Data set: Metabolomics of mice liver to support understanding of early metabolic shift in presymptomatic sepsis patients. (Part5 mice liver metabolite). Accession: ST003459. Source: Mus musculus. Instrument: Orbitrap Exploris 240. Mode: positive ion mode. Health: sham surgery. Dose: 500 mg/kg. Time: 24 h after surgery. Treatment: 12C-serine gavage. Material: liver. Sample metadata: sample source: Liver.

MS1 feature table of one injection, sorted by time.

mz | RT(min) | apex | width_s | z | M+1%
138.093 | 5.52 | 2.7e5 | 3 | - | -
596.294 | 5.52 | 2.4e5 | 3 | - | -
446.182 | 5.52 | 1.6e5 | 3 | - | -
109.092 | 5.52 | 1.6e5 | 3 | - | -
595.288 | 5.52 | 1.4e5 | 3 | - | -
215.139 | 5.52 | 1.4e5 | 7 | - | -
136.081 | 5.52 | 1.3e5 | 3 | - | -
231.134 | 5.52 | 1.3e5 | 3 | - | -
291.064 | 5.52 | 1.1e5 | 3 | - | -
195.112 | 5.52 | 1.1e5 | 3 | - | -
258.089 | 5.52 | 1.0e5 | 3 | - | -
315.064 | 5.52 | 9.8e4 | 3 | - | -
296.043 | 5.52 | 9.7e4 | 4 | - | -
129.128 | 5.52 | 9.3e4 | 3 | - | -
391.997 | 5.52 | 7.9e4 | 4 | - | -
273.055 | 5.52 | 7.3e4 | 3 | - | -
110.098 | 5.52 | 7.3e4 | 3 | - | -
218.100 | 5.52 | 7.2e4 | 3 | - | -
130.138 | 5.52 | 7.2e4 | 3 | - | -
846.358 | 5.52 | 7.2e4 | 4 | - | -
441.973 | 5.52 | 6.9e4 | 4 | - | -
155.097 | 5.52 | 6.6e4 | 3 | - | -
108.086 | 5.52 | 6.4e4 | 3 | - | -
221.095 | 5.53 | 6.3e5 | 3 | - | -
359.240 | 5.53 | 3.9e5 | 3 | - | -
274.212 | 5.53 | 2.5e5 | 3 | - | -
104.053 | 5.53 | 2.0e5 | 3 | - | -
172.124 | 5.53 | 1.2e5 | 3 | - | -
360.213 | 5.53 | 1.2e5 | 3 | - | -
225.196 | 5.53 | 8.1e4 | 2 | - | -
187.108 | 5.53 | 6.9e4 | 3 | - | -
80.049 | 5.54 | 7.1e5 | 109 | - | -
322.187 | 5.54 | 6.5e5 | 3 | 1 | 16
265.080 | 5.54 | 1.5e5 | 5 | - | -
251.106 | 5.54 | 1.4e5 | 3 | - | -
127.050 | 5.54 | 7.5e4 | 5 | - | -
233.150 | 5.55 | 2.1e5 | 3 | - | -
334.186 | 5.55 | 1.1e5 | 3 | - | -
188.068 | 5.57 | 4.4e5 | 3 | - | -
149.060 | 5.57 | 3.3e5 | 3 | - | -
266.011 | 5.57 | 3.2e5 | 3 | - | -
347.193 | 5.57 | 2.8e5 | 2 | - | -
209.102 | 5.57 | 2.4e5 | 4 | - | -
131.049 | 5.57 | 1.8e5 | 3 | - | -
369.175 | 5.57 | 1.6e5 | 2 | - | -
103.054 | 5.57 | 7.2e4 | 3 | - | -
163.097 | 5.57 | 6.7e4 | 4 | - | -
231.084 | 5.57 | 6.6e4 | 4 | - | -
383.946 | 5.57 | 6.3e4 | 3 | - | -
208.133 | 5.58 | 2.6e5 | 5 | 1 | 14
437.214 | 5.58 | 1.3e5 | 3 | - | -
249.127 | 5.59 | 4.9e5 | 3 | 1 | 13
384.772 | 5.59 | 2.5e5 | 3 | 2 | 52
418.753 | 5.59 | 1.8e5 | 3 | - | -
247.116 | 5.59 | 6.4e4 | 3 | - | -
300.217 | 5.60 | 2.2e5 | 3 | - | -
221.170 | 5.60 | 1.5e5 | 2 | - | -
369.255 | 5.62 | 3.0e5 | 3 | - | -
359.104 | 5.62 | 2.4e5 | 3 | - | -
222.149 | 5.62 | 2.1e5 | 4 | 1 | 14
260.160 | 5.62 | 1.4e5 | 3 | - | -
100.112 | 5.62 | 1.1e5 | 129 | - | -
570.325 | 5.62 | 9.9e4 | 3 | - | -
306.112 | 5.62 | 9.1e4 | 4 | - | -
316.212 | 5.64 | 6.9e5 | 3 | - | -
302.219 | 5.64 | 2.5e5 | 3 | - | -
264.159 | 5.64 | 1.2e5 | 4 | - | -
203.139 | 5.64 | 1.0e5 | 3 | - | -
530.265 | 5.64 | 7.1e4 | 4 | 2 | 52
253.118 | 5.65 | 6.0e5 | 3 | - | -
295.129 | 5.65 | 2.5e5 | 3 | - | -
136.112 | 5.65 | 8.5e4 | 13 | - | -
302.196 | 5.66 | 7.2e5 | 3 | 1 | 17
281.150 | 5.67 | 3.4e5 | 3 | - | -
89.060 | 5.68 | 7.2e5 | 4 | - | -
133.086 | 5.68 | 6.4e5 | 4 | 1 | 6
219.134 | 5.68 | 5.8e5 | 3 | - | -
217.105 | 5.68 | 2.8e5 | 4 | - | -
177.112 | 5.68 | 2.5e5 | 4 | - | -
241.215 | 5.68 | 2.1e5 | 4 | - | -
212.149 | 5.68 | 6.3e4 | 4 | - | -
251.077 | 5.69 | 4.6e5 | 3 | - | -
137.046 | 5.69 | 4.6e5 | 3 | - | -
377.146 | 5.69 | 2.0e5 | 3 | - | -
100.076 | 5.69 | 1.9e5 | 62 | - | -
273.059 | 5.69 | 1.8e5 | 3 | - | -
494.261 | 5.69 | 9.9e4 | 3 | - | -
292.133 | 5.69 | 8.7e4 | 3 | - | -
318.191 | 5.71 | 1.0e5 | 2 | - | -
203.139 | 5.73 | 6.0e5 | 3 | - | -
246.145 | 5.73 | 3.0e5 | 4 | - | -
229.118 | 5.73 | 7.0e4 | 3 | - | -
69.045 | 5.74 | 5.6e5 | 71 | - | -
256.850 | 5.74 | 3.7e5 | 3 | 3 | 53
250.144 | 5.74 | 7.2e4 | 10 | - | -
179.091 | 5.74 | 6.4e4 | 5 | - | -
300.202 | 5.75 | 3.5e5 | 3 | - | -
283.175 | 5.75 | 1.9e5 | 3 | - | -
302.160 | 5.78 | 2.1e5 | 3 | - | -
283.104 | 5.78 | 1.5e5 | 3 | - | -
261.145 | 5.78 | 1.5e5 | 3 | - | -
360.213 | 5.78 | 1.0e5 | 2 | - | -
202.107 | 5.79 | 5.4e5 | 3 | - | -
90.055 | 5.79 | 3.2e5 | 3 | - | -
242.150 | 5.79 | 2.5e5 | 3 | - | -
243.134 | 5.79 | 2.4e5 | 3 | - | -
184.097 | 5.79 | 1.6e5 | 3 | - | -
258.074 | 5.79 | 1.2e5 | 3 | - | -
237.123 | 5.80 | 6.1e5 | 3 | 1 | 11
269.159 | 5.80 | 4.8e5 | 5 | 1 | 12
240.078 | 5.80 | 2.0e5 | 3 | - | -
196.097 | 5.81 | 7.0e5 | 3 | - | -
179.070 | 5.81 | 2.2e5 | 2 | - | -
249.127 | 5.81 | 1.6e5 | 3 | - | -
384.115 | 5.81 | 1.5e5 | 3 | - | -
136.076 | 5.81 | 7.6e4 | 4 | - | -
221.170 | 5.82 | 4.6e5 | 2 | - | -
234.178 | 5.82 | 1.4e5 | 3 | - | -
193.138 | 5.82 | 1.3e5 | 2 | - | -
189.123 | 5.84 | 2.1e5 | 3 | - | -
206.139 | 5.84 | 1.9e5 | 5 | - | -
254.094 | 5.84 | 1.0e5 | 3 | - | -
165.112 | 5.84 | 7.6e4 | 6 | - | -
223.108 | 5.85 | 3.2e5 | 3 | 1 | 14
477.234 | 5.85 | 1.7e5 | 4 | 1 | 28
247.129 | 5.85 | 9.0e4 | 3 | - | -
132.102 | 5.86 | 2.3e5 | 4 | - | -
373.244 | 5.86 | 2.1e5 | 3 | - | -
115.039 | 5.87 | 9.0e4 | 3 | - | -
256.850 | 5.88 | 5.0e5 | 4 | 3 | 54
300.217 | 5.88 | 4.3e5 | 3 | - | -
252.109 | 5.88 | 1.6e5 | 4 | - | -
290.171 | 5.88 | 1.4e5 | 3 | - | -
312.153 | 5.88 | 1.3e5 | 3 | - | -
157.083 | 5.90 | 7.9e4 | 8 | - | -
269.159 | 5.91 | 3.4e5 | 4 | - | -
331.198 | 5.91 | 7.4e4 | 2 | - | -
347.192 | 5.91 | 6.7e4 | 3 | - | -
253.128 | 5.92 | 6.4e5 | 3 | 1 | 10
308.197 | 5.92 | 2.5e5 | 2 | - | -
225.121 | 5.92 | 1.9e5 | 4 | - | -
270.155 | 5.92 | 1.7e5 | 3 | - | -
314.716 | 5.92 | 9.9e4 | 3 | - | -
300.200 | 5.92 | 8.4e4 | 5 | - | -
292.201 | 5.92 | 7.9e4 | 3 | - | -
159.102 | 5.93 | 3.5e5 | 3 | - | -
276.181 | 5.93 | 2.5e5 | 3 | - | -
258.170 | 5.93 | 2.2e5 | 3 | - | -
71.049 | 5.93 | 6.9e4 | 5 | - | -
375.767 | 5.93 | 6.3e4 | 3 | - | -
264.188 | 5.94 | 1.4e5 | 3 | - | -
313.122 | 5.94 | 8.5e4 | 3 | - | -
95.060 | 5.94 | 7.3e4 | 6 | - | -
427.139 | 5.94 | 7.2e4 | 3 | - | -
344.228 | 5.95 | 3.3e5 | 3 | - | -
288.192 | 5.95 | 1.2e5 | 3 | - | -
250.093 | 5.97 | 2.8e5 | 3 | - | -
526.863 | 5.97 | 1.2e5 | 4 | 2 | 51
243.134 | 5.98 | 5.1e5 | 3 | - | -
261.144 | 5.98 | 3.7e5 | 3 | - | -
336.203 | 5.98 | 2.9e5 | 3 | - | -
165.112 | 5.98 | 1.6e5 | 3 | - | -
467.961 | 5.98 | 9.7e4 | 3 | - | -
103.075 | 5.98 | 6.2e4 | 5 | - | -
254.094 | 5.99 | 3.6e5 | 3 | - | -
183.149 | 5.99 | 1.5e5 | 3 | - | -
501.303 | 5.99 | 1.3e5 | 3 | - | -
659.010 | 5.99 | 6.7e4 | 2 | - | -
86.096 | 6.00 | 6.3e5 | 3 | - | -
133.086 | 6.00 | 5.7e5 | 3 | - | -
225.121 | 6.00 | 4.6e5 | 3 | - | -
233.149 | 6.00 | 2.7e5 | 3 | - | -
261.131 | 6.00 | 1.8e5 | 3 | - | -
177.112 | 6.00 | 1.5e5 | 3 | - | -
256.091 | 6.00 | 1.1e5 | 3 | - | -
538.810 | 6.01 | 6.3e5 | 3 | 2 | 58
247.129 | 6.01 | 5.4e5 | 3 | - | -
362.759 | 6.01 | 1.0e5 | 3 | - | -
186.112 | 6.01 | 7.8e4 | 4 | - | -
375.767 | 6.02 | 8.8e4 | 3 | - | -
178.134 | 6.02 | 7.7e4 | 3 | - | -
351.243 | 6.03 | 2.6e5 | 3 | 3 | 64
526.361 | 6.03 | 2.0e5 | 3 | - | -
302.207 | 6.03 | 1.8e5 | 3 | - | -
373.244 | 6.03 | 6.3e4 | 3 | - | -
313.186 | 6.05 | 3.8e5 | 5 | 1 | 13
274.176 | 6.05 | 3.3e5 | 3 | - | -
330.212 | 6.05 | 1.5e5 | 5 | - | -
208.133 | 6.05 | 1.3e5 | 8 | - | -
296.158 | 6.05 | 7.5e4 | 3 | - | -
410.227 | 6.06 | 4.3e5 | 3 | 2 | 42
295.165 | 6.06 | 2.5e5 | 3 | - | -
388.232 | 6.06 | 2.1e5 | 3 | 3 | 62
581.844 | 6.06 | 1.1e5 | 3 | - | -
253.118 | 6.07 | 4.6e5 | 4 | - | -
347.145 | 6.07 | 1.4e5 | 3 | - | -
466.273 | 6.07 | 7.6e4 | 3 | - | -
280.129 | 6.08 | 2.7e5 | 3 | - | -
435.271 | 6.08 | 1.8e5 | 3 | - | -
500.259 | 6.09 | 6.7e5 | 3 | 2 | 53
